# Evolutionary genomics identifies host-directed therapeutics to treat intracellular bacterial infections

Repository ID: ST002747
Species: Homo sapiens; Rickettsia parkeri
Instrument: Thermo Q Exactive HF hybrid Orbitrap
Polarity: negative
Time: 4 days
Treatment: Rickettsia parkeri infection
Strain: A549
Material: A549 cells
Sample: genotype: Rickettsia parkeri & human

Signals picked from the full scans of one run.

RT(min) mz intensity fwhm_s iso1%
8.79 135.0298 1.7e5 20 -
8.79 166.9750 1.6e5 10 -
8.79 129.0556 1.3e5 53 -
8.79 188.9417 1.1e5 24 -
8.79 231.8651 9.2e4 17 -
8.80 89.0244 1.2e6 12 -
8.80 321.1415 5.2e5 3 -
8.80 286.1884 2.5e5 4 -
8.80 421.0658 2.3e5 6 -
8.80 116.0352 1.8e5 28 -
8.80 386.9266 1.6e5 6 -
8.81 93.0079 1.8e5 73 -
8.81 121.0294 1.7e5 76 -
8.81 343.1234 1.5e5 3 -
8.81 389.0969 1.3e5 3 -
8.81 324.1601 1.3e5 3 -
8.81 344.0864 9.9e5 4 13
8.81 349.1841 2.8e5 3 -
8.81 267.1463 1.9e5 3 -
8.81 181.1323 1.6e5 4 -
8.82 272.0653 9.3e5 4 7
8.82 175.0722 5.4e5 4 9
8.82 219.0986 4.3e5 4 13
8.82 210.0650 2.0e5 3 -
8.82 294.0472 1.8e5 3 -
8.82 132.0858 1.4e5 3 -
8.82 387.0810 1.0e5 3 -
8.83 242.0756 2.9e5 3 -
8.83 293.0492 1.3e5 4 -
8.83 326.1093 1.1e5 3 -
8.83 345.0705 9.7e4 3 -
8.84 242.0517 3.8e5 4 -
8.84 91.0201 2.6e5 6 -
8.84 61.9882 7.3e5 10 -
8.84 277.0329 3.8e5 3 -
8.84 349.0542 2.5e5 3 -
8.84 236.9780 2.4e5 5 -
8.84 168.9492 1.1e5 4 -
8.84 128.9595 9.4e4 15 -
8.85 202.0833 1.5e5 3 -
8.86 272.9922 2.5e5 9 -
8.86 292.1667 1.2e5 3 -
8.86 389.1443 1.2e5 2 -
8.86 312.0256 5.2e5 4 -
8.86 384.0467 3.0e5 3 -
8.86 282.0360 2.8e5 4 10
8.86 334.0075 2.4e5 4 -
8.86 394.1119 1.8e5 3 -
8.86 246.9871 1.6e5 2 -
8.86 263.9131 1.0e5 11 -
8.86 399.0950 1.0e5 4 -
8.86 431.9842 9.9e4 5 -
8.87 320.0909 1.5e5 3 -
8.89 523.1548 1.1e5 3 -
8.90 478.0969 8.5e5 5 18
8.90 406.0757 4.1e5 5 15
8.90 90.9873 2.6e5 10 -
8.90 391.1095 2.6e5 8 -
8.90 376.0861 1.1e5 5 -
8.90 387.0815 1.0e5 3 -
8.90 617.2053 1.0e5 3 -
8.91 89.0244 1.0e6 5 -
8.91 132.8678 6.7e5 13 -
8.91 78.9590 6.0e5 4 -
8.91 134.8650 5.1e5 13 -
8.91 344.0754 3.5e5 5 13
8.91 504.1574 2.7e5 4 18
8.91 136.8630 2.3e5 11 -
8.91 168.9818 2.3e5 4 -
8.91 293.0281 1.6e5 11 -
8.91 371.0944 1.3e5 4 -
8.91 428.0578 1.0e5 3 -
8.92 286.1884 1.3e5 7 -
8.93 548.0961 1.1e5 3 -
8.93 476.0748 3.3e5 3 13
8.93 400.0797 1.5e5 3 17
8.93 498.0571 9.4e4 3 -
8.94 221.9028 1.2e5 9 -
8.94 511.1069 1.1e5 9 -
8.95 201.1357 1.2e6 3 8
8.95 387.1145 6.6e5 5 15
8.95 377.0858 3.1e5 6 -
8.95 439.0859 1.9e5 5 17
8.95 154.9282 9.2e4 10 -
8.96 288.1202 7.1e5 3 15
8.96 194.9464 4.5e5 17 -
8.96 216.9284 2.6e5 12 -
8.96 314.9054 1.1e5 16 -
8.97 89.0244 9.8e5 2 -
8.97 164.9569 4.4e5 11 -
8.97 91.0192 2.5e5 5 -
8.97 175.0723 1.5e5 6 -
8.97 96.9866 1.1e5 6 -
8.98 190.9284 6.6e5 21 -
8.98 513.1226 1.0e5 4 -
8.98 146.9385 3.0e5 20 -
8.98 389.1306 1.6e5 4 -
8.98 176.9358 1.5e5 15 -
8.98 96.9528 9.2e4 5 -
8.99 131.0461 3.8e5 3 -
8.99 238.9938 1.7e5 3 -
8.99 196.8945 1.5e5 11 -
8.99 158.0822 1.3e5 75 -
8.99 101.0244 1.3e5 71 -
8.99 270.9316 1.0e5 3 -
8.99 388.9425 9.9e4 3 -
8.99 366.9603 9.9e4 2 -
9.00 341.0043 7.3e5 3 7
9.00 367.0647 6.4e5 3 11
9.00 268.9833 6.3e5 3 -
9.00 343.0200 4.5e5 3 -
9.00 492.0762 4.0e5 3 19
9.00 305.0281 2.3e5 3 -
9.00 290.9653 1.7e5 3 -
9.00 480.1130 1.5e5 3 23
9.00 301.0331 1.5e5 3 -
9.00 284.9996 1.4e5 3 -
9.00 234.0020 1.3e5 3 -
9.00 265.9290 9.7e4 3 -
9.00 444.0329 6.4e5 3 12
9.00 167.9971 4.1e5 3 3
9.00 518.0697 3.1e5 3 17
9.00 414.0433 2.1e5 3 -
9.00 516.0538 1.5e5 3 -
9.00 466.0147 1.3e5 3 -
9.02 426.0360 1.8e5 2 -
9.02 237.0187 1.6e5 3 -
9.03 153.0004 5.5e5 3 -
9.03 635.1430 4.4e5 4 -
9.03 406.0018 1.0e5 4 -
9.03 369.0722 1.0e5 4 -
9.04 76.5205 1.2e6 2 -
9.04 328.0584 1.1e6 4 9
9.04 653.1402 1.1e6 4 22
9.04 272.0889 9.4e5 2 9
9.04 203.0673 5.9e5 4 -
9.04 258.1823 3.2e5 3 18
9.04 711.1378 2.6e5 3 27
9.04 217.0829 2.1e5 2 -
9.04 288.0662 1.9e5 2 -
9.04 359.9957 1.8e5 5 -
9.04 502.1355 1.8e5 2 -
9.04 76.7704 1.5e5 2 -
9.04 447.0047 1.3e5 3 -
9.04 68.1299 1.3e5 2 -
9.04 304.5721 1.2e5 2 -
9.04 254.0783 1.1e5 2 -
9.04 76.7717 9.8e4 3 -
9.04 325.0776 9.5e4 6 -
9.05 78.9590 1.0e6 2 -
9.05 205.0352 2.1e5 11 -
9.05 177.0338 1.8e5 18 -
9.05 307.5921 1.2e5 2 -
9.05 143.0462 1.1e5 2 -
9.05 111.0087 1.0e5 8 -
9.05 76.5195 1.0e6 3 -
9.05 536.0957 2.2e5 3 -
9.05 636.1457 1.3e5 3 -
9.05 124.0403 9.8e4 33 -
9.06 249.0550 2.7e5 3 -
9.07 90.9881 2.9e5 7 -
9.07 445.1578 4.7e5 3 28
9.07 92.0070 3.4e5 81 -
9.07 247.0936 3.3e5 3 -
9.07 80.9749 2.4e5 5 -
9.07 286.1884 2.3e5 3 -
9.07 129.0556 1.3e5 19 -
9.07 415.0761 1.2e5 2 -
9.07 244.9524 1.1e5 3 -
9.07 417.0374 9.5e4 2 -
9.08 363.0335 1.1e6 3 12
9.08 338.9887 8.3e5 3 7
9.08 514.0382 4.2e5 3 14
9.08 114.0559 3.3e5 3 -
9.08 397.0655 2.9e5 3 -
9.08 91.0200 2.7e5 4 -
9.08 134.0471 1.4e5 5 -
9.08 496.0417 1.1e5 3 -
9.08 511.1073 9.6e4 3 -
9.09 630.1129 2.1e5 3 31
9.10 134.8650 3.1e5 3 -
9.10 307.9029 2.0e5 3 -
9.10 138.9801 1.0e5 4 -
9.10 234.9625 9.8e4 2 -
9.10 336.9732 1.3e6 3 8
9.10 148.9644 7.5e5 3 -
9.10 246.9414 6.1e5 3 -
9.10 300.9967 5.8e5 3 8
9.10 361.0180 4.2e5 3 14
9.10 261.8976 3.6e5 3 -
9.10 193.0352 3.1e5 9 -
9.10 83.7398 2.9e5 3 -
9.10 647.0653 2.6e5 2 -
9.10 83.7414 2.5e5 2 -
9.10 266.9002 2.3e5 3 -
9.10 352.9681 1.9e5 3 -
9.10 188.9570 1.7e5 3 -
9.10 286.9337 1.2e5 3 -
9.10 316.9470 1.2e5 3 -
9.10 356.9393 1.1e5 2 -
9.10 670.0921 1.0e5 2 -
9.10 422.9531 9.5e4 1 -
9.11 359.0026 2.9e5 3 -
9.11 292.1668 2.1e5 2 -
9.11 553.0480 1.9e5 2 -
9.11 391.0161 1.8e5 2 -
9.11 91.0053 1.6e5 3 -
9.11 136.8630 1.4e5 3 -
9.11 280.9677 1.3e5 3 -
9.11 91.0069 1.1e5 4 -
9.11 80.7576 1.0e5 2 -
9.11 442.9877 1.0e5 2 -
9.12 132.8678 4.6e5 3 -
9.12 131.0461 2.4e5 2 -
9.12 216.0987 1.4e5 2 -
9.12 175.0723 1.2e5 3 -
9.12 154.0274 3.0e5 2 -
9.12 448.0184 1.3e5 3 -
9.13 362.9290 6.9e5 3 -
9.13 561.0791 3.3e5 2 -
9.13 463.1020 3.0e5 2 -
9.13 91.0191 2.4e5 8 -
9.13 518.9826 1.7e5 2 -
9.13 356.9993 1.5e5 1 -
9.14 259.0224 3.3e5 2 -
9.14 424.9656 9.7e5 4 -
9.14 444.0329 3.6e5 2 -
9.15 867.8979 6.7e5 2 -
9.15 79.9667 4.0e5 5 -
9.16 88.0404 6.2e5 3 -
9.16 840.3102 5.9e5 4 -
9.16 97.7256 4.7e5 5 -
9.16 96.7009 6.2e5 7 -
9.16 490.8816 6.0e5 7 -
9.16 194.1814 3.7e5 6 -
9.17 293.9279 9.2e5 7 -
9.17 80.9632 7.6e5 5 -
9.17 880.7861 6.4e5 3 -
9.17 97.7274 4.0e5 7 -
9.18 132.9462 9.1e5 9 -
9.18 782.8082 7.5e5 6 -
9.18 391.9049 4.0e5 5 -
9.18 134.9432 3.7e5 9 -
9.18 791.3211 3.4e5 10 -
9.19 380.9395 2.7e5 8 -
9.20 314.9054 1.3e6 11 -
9.20 412.8822 1.0e6 11 -
9.20 194.9631 1.0e6 4 -
9.20 194.9600 9.0e5 6 -
9.20 510.8592 4.7e5 21 -
9.20 78.9561 4.5e5 7 -
9.20 97.2393 7.7e5 4 -
9.21 142.9716 2.8e5 6 -
9.23 78.9463 9.4e5 9 -
9.23 97.2395 6.5e5 2 -
9.23 347.0395 2.9e5 4 -
9.24 189.0515 3.8e5 2 -
9.24 391.0395 3.1e5 2 -
9.24 608.8363 2.3e5 6 -
9.25 426.0225 4.9e5 10 -
9.25 80.9749 2.8e5 32 -
9.25 62.9638 2.2e5 3 -
9.25 292.8309 1.1e6 5 -
9.25 209.0237 5.5e5 3 -
9.25 523.9989 1.8e5 8 -
9.26 90.9874 2.5e5 12 -
9.27 294.8712 2.6e5 5 -
9.27 82.9719 1.2e5 12 -
9.28 293.0109 6.5e5 6 -
9.28 266.9676 1.6e5 10 -
9.28 233.0777 3.3e5 2 -
9.30 194.8997 1.1e6 2 -
9.30 194.9295 3.2e5 3 -
9.30 272.1728 3.2e5 2 -
9.30 391.0418 1.4e5 3 -
9.30 346.8427 1.2e5 16 -
9.30 164.9569 1.0e6 23 -
9.30 880.7852 1.5e5 4 -
9.32 292.8269 3.2e5 3 -
9.34 194.9297 2.6e5 3 -
9.34 236.0776 2.6e5 2 -
9.34 176.9267 2.5e5 4 -
9.34 334.0546 1.6e5 2 -
9.34 97.7274 9.9e4 8 -
9.34 329.0213 4.0e5 6 -
9.34 261.0726 3.7e5 3 -
9.34 308.0986 2.2e5 6 -
9.34 406.0754 1.5e5 7 -
9.34 308.1617 1.2e5 2 -
9.34 168.9908 1.0e5 8 -
9.36 342.1435 3.0e5 2 -
9.36 253.0500 2.0e5 2 -
9.36 244.1665 1.0e6 3 -
9.36 426.9982 2.1e5 5 -
9.37 247.0935 5.5e5 3 -
9.37 405.0915 2.3e5 2 -
9.37 345.0703 1.7e5 2 -
9.38 307.1146 3.6e5 3 -
9.38 219.0621 1.6e5 2 -
9.38 642.1655 1.2e5 3 -
9.38 242.8996 9.5e4 5 -
9.38 96.9758 4.2e5 3 -
9.38 233.0778 3.7e5 4 -
9.38 97.2389 1.3e5 5 -
9.38 203.0673 1.1e5 3 -
9.38 410.5638 9.9e4 4 -
9.39 275.0886 5.7e5 3 -
9.39 373.0654 1.8e5 3 -
9.40 270.1573 1.7e5 2 -
9.40 97.2394 1.3e5 4 -
9.41 300.0489 1.0e6 5 10
9.41 398.0258 5.6e5 5 14
9.41 304.1149 4.7e5 2 -
9.41 249.1456 2.9e5 2 -
9.41 301.1168 1.6e5 2 -
9.41 402.0918 1.4e5 2 -
9.41 291.9431 9.5e4 3 -
9.41 418.0395 9.2e4 11 -
9.42 252.0391 7.0e5 3 -
9.42 191.0674 5.4e5 3 -
9.42 196.8945 5.3e5 17 -
9.42 496.0027 1.7e5 5 -
9.42 289.0443 1.4e5 2 -
9.42 232.0938 9.6e4 2 -
9.43 194.9599 1.5e5 3 -
9.43 292.9042 1.4e5 4 -
9.43 194.9306 9.7e4 5 -
9.43 386.0334 9.7e4 2 -
9.45 280.1037 1.1e6 3 13
9.45 706.8138 1.0e5 10 -
9.45 259.1049 1.0e5 3 -
9.45 378.0807 4.4e5 3 -
9.45 194.8989 3.7e5 3 -
9.45 91.0203 2.3e5 7 -
9.45 590.1939 9.1e4 4 -
9.47 132.8678 8.0e5 12 -
9.47 134.8650 5.9e5 12 -
9.47 154.9750 4.4e5 6 -
9.47 136.8629 2.6e5 10 -
9.47 91.0000 9.2e4 3 -
9.47 261.0727 2.6e5 3 -
9.47 252.9520 2.2e5 5 -
9.47 138.9847 1.5e5 22 -
9.47 662.9893 1.4e5 2 -
9.47 359.0499 1.0e5 3 -
9.47 670.0333 9.5e4 3 -
9.48 179.1420 9.6e5 3 -
9.48 171.0411 8.2e5 3 8
9.48 278.1253 6.2e5 3 6
9.48 189.0516 5.1e5 3 -
9.48 287.0285 3.5e5 3 -
9.48 467.0352 3.3e5 3 -
9.48 376.1022 3.0e5 3 -
9.48 565.0124 2.5e5 3 -
9.48 572.0563 2.5e5 2 -
9.48 277.1189 1.4e5 2 -
9.49 271.0813 6.8e5 3 -
9.49 131.0825 4.2e5 2 -
9.49 474.0791 3.4e5 3 -
9.49 138.1264 3.0e5 2 -
9.49 369.0581 2.4e5 3 -
9.49 116.9284 9.5e4 8 -
9.49 226.1539 9.2e4 2 -
9.49 176.8937 1.1e5 5 -
9.50 96.9879 1.1e6 3 -
9.51 768.0350 1.3e5 2 -
9.51 292.8324 1.3e5 3 -
9.51 194.9567 1.2e5 2 -
9.51 260.0886 1.1e5 3 -
9.52 670.0586 2.2e5 3 -
9.52 90.9884 2.2e5 4 -
9.53 436.9657 6.5e5 3 7
9.53 534.9429 2.6e5 3 -
9.54 242.1509 3.5e5 8 10
9.54 432.5770 1.1e5 6 -
9.55 566.9690 2.2e5 4 -
9.57 89.0244 1.2e6 5 -
9.57 96.9521 9.6e5 3 -
9.57 547.0838 8.3e5 2 14
9.57 468.9921 7.2e5 4 11
9.57 272.0541 5.3e5 3 -
9.57 533.0682 3.5e5 3 22
9.57 211.0835 3.2e5 3 -
9.57 145.0981 2.4e5 3 -
9.57 68.2600 2.3e5 3 -
9.57 68.2611 1.7e5 3 -
9.57 68.9957 1.1e5 26 -
9.57 645.0617 1.0e5 2 -
9.57 266.0883 1.0e5 3 -
9.57 274.1045 7.9e5 3 11
9.57 322.0445 7.3e5 4 11
9.57 441.0206 2.7e5 3 -
9.57 372.0815 2.4e5 2 -
9.57 420.0217 2.0e5 5 -
9.57 445.1511 1.8e5 3 -
9.57 318.0941 1.1e5 3 -
9.57 392.9973 1.1e5 3 -
9.58 133.0142 1.1e6 20 -
9.58 187.9418 6.2e5 15 -
9.58 232.9314 5.2e5 11 -
